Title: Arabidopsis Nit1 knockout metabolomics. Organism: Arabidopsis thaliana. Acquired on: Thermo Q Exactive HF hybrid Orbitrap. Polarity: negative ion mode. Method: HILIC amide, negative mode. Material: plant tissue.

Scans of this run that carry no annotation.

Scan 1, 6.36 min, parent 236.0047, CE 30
- [61.987 999]
- [142.998 98]
- [213.210 36]
- [173.009 20]

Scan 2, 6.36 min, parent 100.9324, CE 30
- [100.932 999]
- [59.013 36]
- [92.071 26]

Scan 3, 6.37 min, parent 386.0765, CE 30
- [194.049 999]

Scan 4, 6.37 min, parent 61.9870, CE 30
- [61.987 999]

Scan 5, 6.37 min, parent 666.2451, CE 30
- [194.049 999]

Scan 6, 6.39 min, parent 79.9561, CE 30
- [79.956 999]
- [69.087 61]

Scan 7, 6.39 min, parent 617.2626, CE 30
- [573.273 999]
- [450.204 779]
- [120.081 542]
- [287.141 306]
- [432.194 280]
- [388.204 275]
- [122.060 275]
- [555.261 209]
- [267.151 203]
- [451.212 142]
- [420.193 138]
- [266.142 127]
- [376.204 113]
- [406.215 107]
- [164.071 107]
- [265.135 104]
- [267.115 68]
- [285.125 64]
- [543.262 59]
- [311.140 57]
- [255.114 49]
- [152.071 48]
- [243.151 46]
- [360.172 41]
- [286.133 41]
- [268.123 38]
- [433.203 34]
- [310.133 34]

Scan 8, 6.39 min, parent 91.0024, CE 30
- [72.759 999]

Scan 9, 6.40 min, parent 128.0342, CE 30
- [128.034 999]

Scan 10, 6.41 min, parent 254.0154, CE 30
- [61.987 999]

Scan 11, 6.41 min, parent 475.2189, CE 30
- [59.013 999]
- [194.048 289]
- [62.078 253]
- [401.708 247]
- [266.968 240]
- [115.904 225]
- [168.100 221]
- [440.677 220]
- [461.854 217]

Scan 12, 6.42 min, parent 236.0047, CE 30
- [61.987 999]
- [142.997 102]

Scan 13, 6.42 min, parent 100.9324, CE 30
- [100.932 999]
- [73.028 65]
- [59.013 52]
- [66.032 36]
- [73.002 34]

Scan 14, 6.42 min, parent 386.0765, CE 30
- [194.049 999]

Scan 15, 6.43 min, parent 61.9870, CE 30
- [61.987 999]

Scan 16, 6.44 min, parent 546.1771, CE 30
- [194.049 999]

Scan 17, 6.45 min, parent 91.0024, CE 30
- [53.675 999]
- [52.856 997]
- [63.169 949]

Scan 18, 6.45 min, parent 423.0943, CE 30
- [194.049 999]
- [228.037 134]
- [185.031 120]
- [142.025 114]
- [140.009 63]
- [97.003 40]

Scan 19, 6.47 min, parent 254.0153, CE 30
- [61.987 999]

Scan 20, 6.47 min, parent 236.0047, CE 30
- [61.987 999]
- [142.998 115]

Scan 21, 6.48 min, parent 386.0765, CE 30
- [194.049 999]

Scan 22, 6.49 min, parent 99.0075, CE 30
- [71.013 999]
- [99.007 97]
- [78.964 55]

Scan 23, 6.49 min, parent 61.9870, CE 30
- [61.987 999]

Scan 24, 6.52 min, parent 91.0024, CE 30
- [71.527 999]
- [67.014 972]
- [52.738 965]
- [85.143 927]
- [55.492 836]
- [77.526 830]

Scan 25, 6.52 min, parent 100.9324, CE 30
- [100.932 999]
- [73.028 49]

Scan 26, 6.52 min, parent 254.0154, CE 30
- [61.987 999]

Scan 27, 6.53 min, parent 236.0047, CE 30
- [61.987 999]
- [142.998 98]

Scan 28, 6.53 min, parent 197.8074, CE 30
- [197.807 999]
- [162.838 901]
- [160.841 333]

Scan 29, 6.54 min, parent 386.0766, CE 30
- [194.049 999]

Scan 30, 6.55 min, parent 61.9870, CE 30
- [61.987 999]

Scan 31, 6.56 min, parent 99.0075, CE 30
- [71.013 999]
- [99.008 67]
- [53.002 38]

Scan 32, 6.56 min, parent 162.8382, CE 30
- [162.838 999]
- [119.049 9]

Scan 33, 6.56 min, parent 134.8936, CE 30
- [134.894 999]
- [99.925 14]

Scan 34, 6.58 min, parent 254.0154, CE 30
- [61.987 999]
- [217.850 116]
- [194.049 40]

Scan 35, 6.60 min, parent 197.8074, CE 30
- [197.807 999]
- [162.838 780]
- [160.841 289]

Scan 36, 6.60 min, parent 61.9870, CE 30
- [61.987 999]

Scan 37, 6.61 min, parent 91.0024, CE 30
- [54.719 999]
- [53.482 860]

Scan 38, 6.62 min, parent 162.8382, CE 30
- [162.838 999]
- [103.002 49]
- [59.013 28]

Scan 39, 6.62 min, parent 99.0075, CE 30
- [71.013 999]
- [99.008 72]
- [53.002 21]

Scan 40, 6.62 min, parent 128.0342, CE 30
- [128.034 999]
- [82.029 16]

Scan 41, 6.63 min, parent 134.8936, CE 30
- [134.894 999]
- [99.924 13]

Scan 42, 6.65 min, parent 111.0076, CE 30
- [83.013 999]
- [55.018 282]
- [111.008 162]

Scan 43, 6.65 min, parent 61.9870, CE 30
- [61.987 999]

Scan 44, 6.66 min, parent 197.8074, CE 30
- [197.807 999]
- [162.838 899]
- [160.841 350]

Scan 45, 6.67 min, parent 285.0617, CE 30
- [285.062 999]
- [152.011 889]
- [108.020 618]
- [153.018 553]
- [109.028 137]
- [151.039 27]
- [163.039 22]

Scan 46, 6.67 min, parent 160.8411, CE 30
- [160.841 999]
- [87.008 39]
- [99.044 36]
- [57.033 28]
- [59.012 23]
- [101.023 17]
- [71.013 15]

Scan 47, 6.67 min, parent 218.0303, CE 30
- [72.992 999]
- [100.003 596]

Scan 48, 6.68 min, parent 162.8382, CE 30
- [162.838 999]
- [162.805 12]
- [162.881 7]

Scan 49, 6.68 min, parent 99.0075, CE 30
- [71.013 999]
- [99.008 43]
- [53.002 34]

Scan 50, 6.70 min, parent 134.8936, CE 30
- [134.894 999]
- [99.925 15]

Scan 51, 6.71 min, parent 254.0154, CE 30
- [61.987 999]
- [217.850 143]
- [74.023 22]
